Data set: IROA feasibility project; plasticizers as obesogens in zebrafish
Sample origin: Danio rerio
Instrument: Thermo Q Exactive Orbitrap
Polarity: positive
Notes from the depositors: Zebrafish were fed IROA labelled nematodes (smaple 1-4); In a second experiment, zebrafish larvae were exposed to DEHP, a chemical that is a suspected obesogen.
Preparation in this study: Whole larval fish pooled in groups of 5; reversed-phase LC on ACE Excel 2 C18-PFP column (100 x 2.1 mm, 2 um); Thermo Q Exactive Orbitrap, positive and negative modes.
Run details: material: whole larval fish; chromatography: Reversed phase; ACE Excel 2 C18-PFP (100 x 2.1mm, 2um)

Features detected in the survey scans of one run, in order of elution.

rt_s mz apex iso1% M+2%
998 279.158 1.7e5 18 -
999 88.076 1.2e5 - -
1001 85.076 9.1e4 - -
1002 633.148 2.0e5 63 45
1002 223.063 1.6e5 - -
1002 445.120 1.1e5 - -
1002 446.119 5.4e4 - -
1002 371.100 2.1e5 34 21
1003 84.058 4.8e4 - -
1006 811.605 4.9e4 - -
1006 90.526 9.1e4 - -
1007 808.579 1.3e5 - -
1007 80.948 1.2e5 - -
1008 371.358 2.0e5 - -
1008 811.603 5.7e4 - -
1008 766.576 5.5e4 54 -
1008 90.526 9.4e4 - -
1010 786.588 1.6e5 - -
1010 84.058 4.9e4 - -
1010 81.520 4.6e4 - -
1010 809.583 7.4e4 - -
1010 783.571 4.9e4 - -
1011 752.558 1.6e5 - -
1011 806.565 8.0e4 - -
1011 119.090 6.7e4 - -
1011 721.573 5.3e4 - -
1011 81.045 8.0e4 - -
1012 753.558 7.2e4 32 -
1013 810.600 1.2e5 - -
1013 699.593 8.8e4 42 -
1013 141.071 6.5e4 - -
1013 782.564 9.6e4 - -
1013 71.060 7.5e4 - -
1013 105.042 4.0e5 - -
1015 130.061 5.2e4 - -
1015 156.042 2.1e5 6 10
1015 81.045 8.9e4 - -
1015 102.074 2.5e5 - -
1015 74.096 6.0e4 - -
1016 88.076 1.6e5 - -
1016 248.169 1.3e5 - -
1016 143.081 3.7e5 - -
1016 111.066 9.1e4 - -
1017 107.967 8.6e4 - -
1017 72.081 5.2e4 - -
1017 102.535 4.6e4 - -
1018 81.520 4.7e4 - -
1018 123.092 1.2e5 - -
1018 108.081 8.1e4 - -
1018 141.102 4.6e4 - -
1019 330.204 8.6e4 - -
1019 177.113 6.5e4 - -
1019 206.140 5.5e4 - -
1020 146.980 2.2e5 - -
1020 122.547 1.0e5 - -
1020 167.100 8.0e4 - -
1020 81.520 4.6e4 - -
1020 94.065 8.3e4 - -
1020 230.140 7.9e4 - -
1020 353.217 5.0e4 - -
1020 165.113 2.5e5 - -
1020 90.976 2.0e5 - -
1020 226.951 1.0e5 - -
1021 112.087 3.6e5 - -
1021 151.098 1.4e5 - -
1021 115.086 1.1e5 - -
1021 86.060 8.7e4 - -
1021 142.097 8.0e4 - -
1021 175.098 7.0e4 - -
1021 129.066 5.4e4 - -
1021 117.066 2.7e5 - -
1021 114.068 1.6e5 - -
1021 165.078 1.3e5 - -
1021 127.086 8.2e4 - -
1021 74.060 3.3e5 7 -
1021 73.052 2.6e5 - -
1021 97.052 1.5e5 - -
1021 139.074 9.7e4 - -
1021 146.071 8.9e4 - -
1021 188.092 8.5e4 - -
1021 119.060 7.9e4 - -
1021 169.085 7.2e4 - -
1022 152.082 2.5e5 - -
1022 154.098 1.5e5 - -
1022 147.067 1.4e5 - -
1022 150.102 9.5e4 - -
1022 76.039 6.5e4 - -
1022 164.081 4.7e4 - -
1022 100.063 3.2e5 - -
1022 162.090 1.8e5 - -
1022 178.084 1.5e5 - -
1022 177.077 1.4e5 - -
1022 106.040 1.3e5 - -
1022 141.079 7.9e4 - -
1022 72.068 6.5e4 - -
1022 80.050 2.4e5 - -
1022 150.090 9.7e4 - -
1022 111.079 3.8e5 - -
1022 138.102 2.6e5 - -
1022 200.093 2.3e5 - -
1022 194.116 9.1e4 - -
1022 181.108 6.4e4 - -
1022 165.089 4.0e5 - -
1022 108.056 3.6e5 - -
1022 191.092 2.4e5 - -
1022 199.085 1.8e5 - -
1022 100.052 1.1e5 - -
1022 135.067 1.1e5 - -
1022 137.094 8.7e4 - -
1022 139.069 8.2e4 - -
1022 106.048 7.2e4 - -
1022 214.109 6.5e4 - -
1022 187.097 5.9e4 - -
1023 81.026 1.5e5 - -
1023 81.065 9.2e4 - -
1023 136.050 2.6e5 - -
1023 109.040 2.1e5 - -
1023 108.099 1.4e5 - -
1023 112.050 1.1e5 - -
1023 207.119 6.0e4 - -
1023 109.063 3.1e5 - -
1023 84.044 3.0e5 - -
1023 176.093 5.0e4 - -
1024 122.047 2.8e5 - -
1024 159.066 2.5e5 - -
1024 166.085 1.9e5 - -
1024 115.050 1.5e5 - -
1024 215.116 2.6e5 - -
1024 183.063 5.7e4 - -
1024 97.059 5.1e4 - -
1024 104.037 2.3e5 - -
1024 161.094 2.1e5 - -
1024 82.042 2.1e5 - -
1024 122.084 7.2e4 - -
1024 137.058 6.2e4 - -
1025 220.119 3.5e5 14 -
1025 175.086 2.5e5 - -
1025 168.089 1.3e5 - -
1025 150.097 1.2e5 - -
1025 180.089 1.2e5 - -
1025 141.066 6.9e4 - -
1025 117.032 5.3e4 - -
1025 110.075 9.9e4 - -
1025 137.082 3.7e5 - -
1025 148.074 2.5e5 - -
1025 120.068 1.3e5 - -
1025 225.098 8.8e4 - -
1025 248.113 8.1e4 - -
1025 85.053 7.9e4 - -
1025 127.069 2.2e5 - -
1026 173.082 1.5e5 - -
1026 166.108 1.2e5 - -
1026 109.065 2.5e5 - -
1026 113.066 2.2e5 - -
1026 123.043 2.0e5 - -
1026 81.041 1.1e5 - -
1026 166.061 1.8e5 - -
1026 81.065 1.4e5 - -
1026 125.034 9.5e4 - -
1026 95.024 4.7e4 - -
1026 150.066 2.5e5 - -
1027 134.060 1.4e5 - -
1027 191.112 5.9e4 - -
1027 174.151 5.7e4 - -
1027 81.064 1.6e5 - -
1027 149.129 1.5e5 - -
1027 123.115 7.3e4 - -
1027 176.166 5.2e4 - -
1027 99.051 1.6e5 - -
1028 109.065 2.4e5 - -
1028 108.038 2.0e5 - -
1028 149.036 1.5e5 - -
1028 161.030 1.1e5 - -
1028 100.063 7.1e4 - -
1028 178.108 5.7e4 - -
1028 149.072 2.4e5 - -
1028 207.087 1.3e5 - -
1028 107.089 6.4e4 - -
1029 94.075 7.5e4 - -
1029 161.134 1.5e5 - -
1029 151.082 5.2e4 - -
1030 126.043 5.2e4 - -
1030 177.102 1.4e5 - -
1030 82.042 1.2e5 - -
1031 80.033 1.1e5 - -
1031 81.064 7.3e4 - -
1031 108.099 6.1e4 - -
1031 107.090 4.9e4 - -
1031 175.098 1.6e5 - -
1031 95.050 1.3e5 - -
1031 118.052 7.4e4 - -
1031 109.066 4.8e4 - -
1031 120.021 5.7e4 - -
1032 124.076 2.0e5 - -
1032 137.086 1.0e5 - -
1032 86.043 1.5e5 - -
1033 81.065 4.6e4 - -
1033 94.078 6.0e4 - -
1034 94.029 6.6e4 - -
1034 94.048 9.0e4 - -
